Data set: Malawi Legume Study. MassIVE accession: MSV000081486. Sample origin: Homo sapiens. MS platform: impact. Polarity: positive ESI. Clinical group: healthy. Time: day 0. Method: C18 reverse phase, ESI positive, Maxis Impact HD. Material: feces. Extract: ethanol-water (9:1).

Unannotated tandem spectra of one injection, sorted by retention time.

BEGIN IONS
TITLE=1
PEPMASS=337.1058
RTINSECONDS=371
184.073 999
198.954 482
235.016 696
235.081 392
247.010 446
296.056 428
303.035 482
305.129 517
310.089 500
311.227 500
313.137 446
314.065 446
325.074 535
330.069 500
END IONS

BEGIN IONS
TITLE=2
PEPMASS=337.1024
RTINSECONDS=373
163.076 65
179.064 62
187.112 55
191.145 62
197.963 55
214.864 62
256.891 52
292.101 65
296.082 117
308.186 78
321.121 55
331.187 70
335.302 81
337.100 999
END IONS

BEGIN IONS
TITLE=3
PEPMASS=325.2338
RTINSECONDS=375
86.095 58
104.110 78
112.990 71
145.069 83
173.083 73
197.015 68
210.898 61
219.121 61
256.006 93
269.248 71
275.168 86
287.058 71
301.674 88
325.233 999
END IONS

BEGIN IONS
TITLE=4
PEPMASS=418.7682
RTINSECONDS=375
96.996 67
149.013 77
150.042 83
158.064 67
181.025 67
184.073 226
198.977 80
240.098 72
303.183 258
331.216 107
350.198 88
359.209 152
406.269 85
418.769 999
END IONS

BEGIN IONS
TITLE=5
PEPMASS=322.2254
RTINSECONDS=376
112.029 275
121.034 103
122.037 30
131.000 103
149.011 96
217.087 33
217.127 707
218.122 27
219.131 35
223.047 223
285.176 70
303.181 259
304.187 64
322.225 999
END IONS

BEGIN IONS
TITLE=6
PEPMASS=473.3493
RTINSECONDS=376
112.029 164
121.034 39
217.126 101
223.046 93
303.183 168
322.226 999
322.728 322
323.235 67
323.724 47
342.742 63
END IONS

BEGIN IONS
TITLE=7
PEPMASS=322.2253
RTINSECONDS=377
81.073 65
112.029 421
121.031 143
131.003 194
149.013 111
211.202 108
217.126 780
223.049 185
226.136 66
261.138 78
285.174 89
285.239 67
303.183 282
322.226 999
END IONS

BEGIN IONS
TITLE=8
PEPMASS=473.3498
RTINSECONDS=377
85.104 58
112.029 268
121.033 105
131.005 83
149.010 45
217.126 135
223.048 206
285.173 45
303.184 205
304.190 42
322.225 999
322.729 541
323.233 67
359.210 123
END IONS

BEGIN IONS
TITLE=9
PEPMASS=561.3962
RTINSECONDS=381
89.060 33
159.068 39
213.161 45
303.969 39
322.229 33
389.745 63
408.201 45
423.814 37
472.812 55
492.306 44
499.192 34
506.201 36
531.532 48
561.397 999
END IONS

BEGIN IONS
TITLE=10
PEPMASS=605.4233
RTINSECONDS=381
95.091 66
221.143 119
283.260 301
325.240 95
337.023 69
431.797 81
440.258 71
452.793 81
454.189 69
505.778 71
523.417 69
584.349 69
602.336 71
605.422 999
END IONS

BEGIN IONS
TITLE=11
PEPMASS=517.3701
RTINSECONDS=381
104.107 58
124.996 53
149.065 39
154.937 39
180.127 34
184.072 589
264.996 35
324.964 41
434.756 35
459.256 113
460.243 33
487.147 35
500.306 42
517.369 999
END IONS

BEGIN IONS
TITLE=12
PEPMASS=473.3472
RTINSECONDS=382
112.032 61
136.011 52
149.012 54
281.303 82
285.243 78
303.182 202
321.238 69
322.224 599
322.726 371
331.197 48
342.746 52
377.221 69
446.204 54
473.343 999
END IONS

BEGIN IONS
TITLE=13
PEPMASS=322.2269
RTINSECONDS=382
112.029 154
149.011 149
211.206 73
217.127 123
223.049 83
226.128 78
263.207 97
265.243 85
273.141 78
285.168 114
303.181 265
304.190 95
320.232 109
322.223 999
END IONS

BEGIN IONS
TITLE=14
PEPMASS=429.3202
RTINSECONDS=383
83.088 64
85.021 66
135.114 56
173.963 62
228.976 62
253.178 76
268.291 60
285.174 91
303.183 222
387.199 113
401.242 58
426.369 179
427.365 231
429.319 999
END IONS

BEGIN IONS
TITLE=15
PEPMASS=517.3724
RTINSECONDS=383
104.109 111
109.099 102
118.912 95
131.085 102
184.074 544
233.131 95
303.180 102
313.266 150
354.361 115
380.281 102
454.765 86
459.249 248
504.699 143
517.369 999
END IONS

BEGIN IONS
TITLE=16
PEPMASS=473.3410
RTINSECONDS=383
80.951 59
91.053 57
120.082 59
175.132 90
184.893 59
275.095 75
303.183 62
313.281 88
334.126 57
409.197 62
420.166 75
450.240 73
471.274 57
473.346 999
END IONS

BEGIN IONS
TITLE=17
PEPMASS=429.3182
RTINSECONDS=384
85.030 203
87.035 63
94.075 68
286.171 72
303.180 65
323.186 70
370.221 65
411.221 68
417.764 89
420.243 68
426.358 101
427.172 68
427.355 352
429.317 999
END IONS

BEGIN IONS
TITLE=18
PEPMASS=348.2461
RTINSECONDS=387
75.029 341
93.070 317
121.104 329
129.098 463
131.001 329
135.119 999
167.021 427
230.127 646
231.139 755
251.145 365
264.264 244
306.134 524
311.185 670
329.200 597
END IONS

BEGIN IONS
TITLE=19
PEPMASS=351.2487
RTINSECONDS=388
149.133 66
151.097 63
184.075 63
249.093 63
284.007 79
302.112 71
305.985 87
317.089 111
322.171 85
326.890 79
329.196 116
329.951 82
349.254 137
351.247 999
END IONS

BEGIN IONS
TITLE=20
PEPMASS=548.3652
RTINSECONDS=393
104.109 197
105.115 62
125.004 56
180.141 68
184.069 343
207.779 79
414.899 72
440.500 60
461.256 60
462.256 95
532.179 68
538.012 87
546.364 70
548.370 999
END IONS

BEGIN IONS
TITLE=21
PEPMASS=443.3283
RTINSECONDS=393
82.952 89
119.079 77
173.091 83
296.061 95
303.180 74
303.829 110
312.192 113
335.135 71
375.936 80
383.061 74
398.025 95
423.207 83
441.332 74
443.329 999
END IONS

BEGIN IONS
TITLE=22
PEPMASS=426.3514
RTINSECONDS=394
85.030 541
86.098 94
87.035 107
99.082 88
162.990 104
257.811 97
265.245 91
271.132 120
317.183 126
328.096 97
393.210 91
417.815 84
424.068 130
426.350 999
END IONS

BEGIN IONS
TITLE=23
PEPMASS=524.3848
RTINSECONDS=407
88.042 91
98.987 40
104.108 39
106.047 69
184.071 999
185.078 127
260.073 33
266.102 34
339.293 51
341.299 331
354.298 33
419.260 35
421.270 69
506.352 50
END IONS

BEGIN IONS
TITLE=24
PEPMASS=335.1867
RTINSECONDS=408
83.086 825
152.019 521
166.996 717
167.039 695
179.105 652
200.962 869
215.925 673
223.036 521
230.921 434
234.063 630
328.212 391
333.124 456
333.156 369
335.191 999
END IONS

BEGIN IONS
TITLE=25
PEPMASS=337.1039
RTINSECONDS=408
97.099 65
174.886 65
223.203 58
238.963 47
263.115 65
282.027 61
295.214 63
302.134 95
302.296 49
308.968 65
309.110 65
329.195 93
335.182 112
337.101 999
END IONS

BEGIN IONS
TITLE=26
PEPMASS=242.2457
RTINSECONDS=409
80.952 80
85.104 66
97.103 66
100.120 64
136.113 75
149.012 89
153.074 91
222.126 213
242.246 999
END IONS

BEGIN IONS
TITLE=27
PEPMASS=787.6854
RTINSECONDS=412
104.109 59
184.072 999
186.079 41
264.268 141
265.277 60
339.268 41
369.190 41
413.264 45
486.127 45
487.255 56
535.006 41
632.982 47
646.086 41
714.619 41
END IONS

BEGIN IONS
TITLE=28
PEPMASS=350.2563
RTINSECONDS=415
85.103 48
98.026 31
112.028 420
121.030 64
131.002 77
149.013 80
167.019 61
223.047 140
231.143 429
239.234 49
313.203 92
313.272 64
331.212 237
350.257 999
END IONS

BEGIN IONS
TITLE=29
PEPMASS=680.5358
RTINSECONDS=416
231.142 72
350.257 161
350.759 77
353.265 999
354.268 146
515.397 78
515.899 61
END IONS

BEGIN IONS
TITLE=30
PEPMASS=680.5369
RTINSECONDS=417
231.141 39
350.256 138
350.759 55
353.265 999
354.268 138
515.397 106
515.899 57
END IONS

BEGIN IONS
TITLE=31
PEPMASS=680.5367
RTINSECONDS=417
231.142 51
350.257 150
350.759 48
353.265 999
354.268 138
515.396 107
515.897 69
END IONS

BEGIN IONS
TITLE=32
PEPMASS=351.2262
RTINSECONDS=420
112.026 177
133.103 217
134.994 162
149.012 172
167.028 172
223.045 162
231.134 197
260.202 226
311.196 221
326.386 236
331.143 167
331.204 394
349.223 172
351.230 999
END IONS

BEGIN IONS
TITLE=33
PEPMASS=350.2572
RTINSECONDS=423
99.120 28
149.012 64
167.017 30
231.141 173
239.233 47
240.147 45
295.193 36
313.190 51
313.266 34
314.213 23
314.270 30
331.217 152
331.278 24
350.257 999
END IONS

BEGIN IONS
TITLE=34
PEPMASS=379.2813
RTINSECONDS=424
115.965 38
198.773 45
227.201 27
244.148 37
289.082 33
313.272 33
317.163 45
329.286 30
339.212 30
350.762 45
359.737 37
376.767 51
377.271 40
379.281 999
END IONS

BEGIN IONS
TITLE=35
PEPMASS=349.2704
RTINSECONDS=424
85.104 58
89.062 58
171.115 61
185.100 88
223.047 64
226.945 64
227.129 58
236.934 50
239.234 101
246.104 66
292.148 58
313.271 144
341.291 88
349.271 999
END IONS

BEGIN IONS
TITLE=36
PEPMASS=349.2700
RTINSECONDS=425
81.072 55
107.084 48
143.086 33
149.014 48
151.095 58
163.074 45
202.026 55
210.985 58
221.152 38
229.073 41
233.077 41
241.235 38
309.187 48
349.273 999
END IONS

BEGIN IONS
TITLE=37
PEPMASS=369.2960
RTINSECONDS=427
83.028 66
128.956 41
149.133 43
161.132 38
184.069 48
215.173 58
276.728 48
279.157 36
309.092 41
310.311 36
311.292 36
346.178 55
367.286 45
369.293 999
END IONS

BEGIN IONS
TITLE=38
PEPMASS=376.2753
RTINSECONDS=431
95.087 248
107.060 193
149.014 260
197.102 171
223.048 188
244.154 254
265.253 441
321.203 182
337.200 254
339.218 508
339.286 199
351.763 171
357.239 309
376.270 999
END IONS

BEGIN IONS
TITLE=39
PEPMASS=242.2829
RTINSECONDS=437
85.104 86
97.101 78
150.079 76
199.087 51
208.934 62
213.977 59
242.282 999
END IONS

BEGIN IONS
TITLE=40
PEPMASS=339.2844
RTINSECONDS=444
95.086 60
113.129 60
129.110 48
176.999 62
181.124 53
184.891 50
191.093 53
221.074 71
254.825 55
297.204 48
303.300 44
337.105 793
337.273 158
339.284 999
END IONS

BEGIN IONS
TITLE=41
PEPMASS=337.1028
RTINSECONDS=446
80.951 77
135.001 30
184.907 70
269.017 57
277.184 58
278.890 30
280.014 51
303.738 58
313.194 43
322.312 30
331.218 122
332.214 70
335.185 47
337.102 999
END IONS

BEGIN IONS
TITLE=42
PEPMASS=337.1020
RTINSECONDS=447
85.103 38
123.116 41
193.121 52
256.239 36
257.245 83
263.048 40
284.153 45
294.738 38
303.732 59
313.198 45
321.307 40
331.213 183
335.217 59
337.105 999
END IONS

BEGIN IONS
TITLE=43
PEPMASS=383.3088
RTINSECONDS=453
125.001 75
158.031 78
184.971 84
185.172 72
219.102 100
230.192 78
321.308 87
328.153 100
339.211 106
361.193 75
380.986 66
381.263 87
381.294 84
383.313 999
END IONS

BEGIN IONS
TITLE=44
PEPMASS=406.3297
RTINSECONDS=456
85.104 78
125.002 66
184.026 58
184.074 101
219.202 61
264.268 121
333.904 55
339.219 91
358.240 78
360.323 146
361.309 61
361.332 66
384.203 55
406.330 999
END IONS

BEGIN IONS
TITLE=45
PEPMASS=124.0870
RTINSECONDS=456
122.966 42
123.092 184
124.040 56
124.086 999
124.165 85
END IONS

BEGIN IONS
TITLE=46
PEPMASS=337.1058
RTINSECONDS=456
123.103 62
140.115 52
184.167 75
184.881 65
219.053 57
222.979 44
272.881 62
288.788 88
303.267 52
335.112 52
335.204 49
337.102 999
END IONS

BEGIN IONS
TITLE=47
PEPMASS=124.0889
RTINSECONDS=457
83.062 61
116.974 43
124.087 999
END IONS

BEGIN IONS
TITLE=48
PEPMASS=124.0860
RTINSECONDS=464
83.061 87
97.029 55
107.062 53
124.089 999
END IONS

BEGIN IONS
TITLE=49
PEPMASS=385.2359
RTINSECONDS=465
80.950 102
156.077 96
186.884 105
193.109 83
228.901 137
284.179 83
293.284 131
294.287 86
338.329 153
339.328 86
368.380 182
382.963 83
383.333 105
385.233 999
END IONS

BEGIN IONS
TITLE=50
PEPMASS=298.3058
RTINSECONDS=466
98.099 63
139.143 45
171.059 45
184.889 74
186.102 47
215.181 41
217.120 45
238.247 45
251.915 56
256.262 999
257.190 54
257.268 149
281.249 45
END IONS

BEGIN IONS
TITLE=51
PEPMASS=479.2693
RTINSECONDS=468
148.920 65
218.920 101
226.942 68
239.238 71
300.118 71
313.137 113
336.190 71
341.300 148
368.329 74
420.231 74
436.340 136
459.211 95
464.284 68
479.274 999
END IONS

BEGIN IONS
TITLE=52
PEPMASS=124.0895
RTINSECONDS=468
107.052 77
116.976 48
119.951 63
124.088 999
END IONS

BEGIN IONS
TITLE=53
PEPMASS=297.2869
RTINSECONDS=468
85.102 142
110.057 149
118.094 142
158.159 142
175.142 135
230.951 189
251.865 142
252.865 135
256.264 999
257.265 236
258.233 243
258.261 155
271.116 162
280.252 283
END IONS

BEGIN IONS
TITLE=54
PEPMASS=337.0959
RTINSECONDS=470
93.068 651
97.100 478
125.065 608
143.125 434
193.197 630
198.186 412
226.224 803
249.218 456
299.114 521
308.854 347
319.295 999
321.307 586
END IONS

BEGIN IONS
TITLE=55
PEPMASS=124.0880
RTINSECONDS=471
116.973 38
124.087 999
END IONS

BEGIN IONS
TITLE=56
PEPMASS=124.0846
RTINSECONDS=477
83.061 54
116.970 39
119.960 39
124.087 999
END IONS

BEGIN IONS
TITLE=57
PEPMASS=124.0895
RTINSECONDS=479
83.064 26
115.964 44
124.087 999
END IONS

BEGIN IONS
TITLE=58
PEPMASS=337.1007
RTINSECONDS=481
106.980 30
109.107 62
157.067 67
247.201 30
282.268 61
321.276 30
335.187 57
337.104 999
END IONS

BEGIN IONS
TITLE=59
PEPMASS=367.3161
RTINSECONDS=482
107.088 48
144.091 42
184.071 68
202.032 44
207.149 54
252.893 56
329.241 70
339.816 38
363.834 58
365.080 54
365.130 76
365.189 40
365.335 76
367.316 999
END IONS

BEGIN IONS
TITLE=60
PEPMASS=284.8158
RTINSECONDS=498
80.950 451
83.092 435
84.082 387
85.101 371
149.129 693
157.973 500
172.075 548
192.873 483
198.123 371
225.990 532
240.816 419
243.289 435
251.908 999
279.906 822
END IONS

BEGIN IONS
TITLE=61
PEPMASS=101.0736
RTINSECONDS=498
98.005 96
101.072 999
END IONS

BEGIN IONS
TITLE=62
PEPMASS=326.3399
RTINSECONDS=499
90.971 55
109.106 45
145.122 58
158.962 41
177.110 43
178.112 43
251.912 111
251.982 45
261.891 79
280.905 73
281.901 43
284.288 196
324.325 38
326.339 999
END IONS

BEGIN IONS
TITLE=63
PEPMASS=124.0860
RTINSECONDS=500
74.930 19
124.087 999
END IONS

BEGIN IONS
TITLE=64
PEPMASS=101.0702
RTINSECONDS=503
93.059 66
98.008 57
101.073 999
END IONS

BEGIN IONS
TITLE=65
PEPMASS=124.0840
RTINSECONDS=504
84.055 12
116.975 17
124.087 999
END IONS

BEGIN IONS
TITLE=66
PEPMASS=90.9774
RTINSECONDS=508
88.006 999
END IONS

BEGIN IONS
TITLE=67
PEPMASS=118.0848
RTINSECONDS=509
76.937 51
94.946 105
118.086 999
END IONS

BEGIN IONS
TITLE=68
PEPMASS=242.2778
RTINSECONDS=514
85.107 138
129.059 52
138.087 66
157.006 81
184.890 58
185.884 60
188.110 63
205.196 69
215.138 66
236.987 89
242.281 999
END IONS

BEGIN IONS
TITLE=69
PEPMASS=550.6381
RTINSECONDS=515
109.104 444
140.082 412
184.889 396
206.977 444
282.254 444
283.278 349
283.748 492
297.860 365
298.347 999
321.831 365
342.770 666
408.323 492
453.675 396
547.345 539
END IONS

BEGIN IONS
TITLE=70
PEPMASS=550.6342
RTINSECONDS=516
80.947 59
136.103 65
148.933 59
191.070 73
212.916 112
299.347 79
300.347 65
331.203 73
347.856 67
405.065 65
547.489 65
548.399 118
548.506 62
550.632 999
END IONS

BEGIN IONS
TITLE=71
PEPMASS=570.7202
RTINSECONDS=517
140.068 114
172.031 104
184.888 256
200.960 164
207.067 85
215.140 92
336.925 101
342.778 95
352.753 98
353.801 171
525.239 95
553.467 111
568.573 133
570.721 999
END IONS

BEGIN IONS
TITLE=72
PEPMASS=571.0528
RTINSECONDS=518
164.012 81
200.951 70
237.228 63
266.280 57
299.297 51
300.289 74
336.925 125
342.763 94
342.999 63
480.808 51
566.800 60
568.568 118
569.426 58
571.053 999
END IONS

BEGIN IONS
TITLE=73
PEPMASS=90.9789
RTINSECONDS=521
78.999 242
88.005 999
89.006 274
END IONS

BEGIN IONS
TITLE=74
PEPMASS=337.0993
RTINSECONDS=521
82.948 84
134.998 55
149.132 71
150.103 55
151.043 55
192.130 64
208.908 77
258.818 61
296.159 55
337.104 999
END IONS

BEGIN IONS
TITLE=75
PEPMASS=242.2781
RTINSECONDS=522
99.119 258
124.035 281
154.136 303
160.911 225
184.884 999
213.183 292
END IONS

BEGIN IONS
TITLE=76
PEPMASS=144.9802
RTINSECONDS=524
121.943 40
121.966 999
122.970 36
123.968 60
131.961 175
144.981 223
END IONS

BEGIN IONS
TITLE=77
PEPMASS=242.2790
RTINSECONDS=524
85.103 104
107.969 54
113.962 77
115.967 61
175.950 59
185.888 48
219.913 75
224.066 52
233.892 48
242.282 999
END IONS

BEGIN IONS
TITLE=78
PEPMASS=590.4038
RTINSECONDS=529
90.977 76
216.919 58
252.272 57
254.236 55
264.270 442
282.273 84
284.820 113
352.795 69
558.544 62
576.576 210
587.550 999
588.458 94
588.551 465
590.400 789
END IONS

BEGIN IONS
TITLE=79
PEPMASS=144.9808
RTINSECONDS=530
121.966 999
123.964 51
131.928 35
131.960 157
144.981 340
END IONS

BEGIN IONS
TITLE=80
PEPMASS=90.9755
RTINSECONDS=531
89.006 999
END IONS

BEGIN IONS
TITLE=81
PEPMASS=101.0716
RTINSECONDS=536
93.060 40
101.072 999
END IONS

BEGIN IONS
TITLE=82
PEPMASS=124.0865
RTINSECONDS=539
123.092 125
123.855 5
123.961 37
124.034 7
124.087 999
124.121 6
END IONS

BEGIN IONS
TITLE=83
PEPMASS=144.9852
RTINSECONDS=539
121.966 999
123.964 64
131.962 134
END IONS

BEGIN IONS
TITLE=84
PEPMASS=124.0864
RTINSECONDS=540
115.964 6
124.086 999
END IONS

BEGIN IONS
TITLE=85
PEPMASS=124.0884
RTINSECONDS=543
83.062 6
94.072 10
107.060 7
116.972 8
124.087 999
END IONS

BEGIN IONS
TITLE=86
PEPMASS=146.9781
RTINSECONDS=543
123.964 999
132.957 45
133.958 115
146.980 535
END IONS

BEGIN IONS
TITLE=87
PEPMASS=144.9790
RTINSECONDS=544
121.966 999
131.961 115
144.982 215
END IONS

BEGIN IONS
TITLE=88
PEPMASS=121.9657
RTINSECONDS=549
103.096 434
121.965 999
END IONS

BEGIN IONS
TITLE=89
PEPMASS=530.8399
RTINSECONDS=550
90.980 109
97.074 53
158.946 65
184.892 71
190.902 238
191.907 53
201.157 51
226.948 999
227.963 113
256.972 73
304.980 53
307.825 49
345.881 51
362.882 51
END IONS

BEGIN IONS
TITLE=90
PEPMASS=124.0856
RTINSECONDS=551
83.065 9
92.109 7
107.055 7
114.134 10
115.967 8
124.087 999
END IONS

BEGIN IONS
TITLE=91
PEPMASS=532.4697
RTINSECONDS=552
90.979 214
144.086 96
158.965 269
199.147 107
226.950 999
229.084 121
276.943 100
284.812 162
294.928 121
304.974 138
342.332 103
444.366 152
483.353 103
532.476 968
END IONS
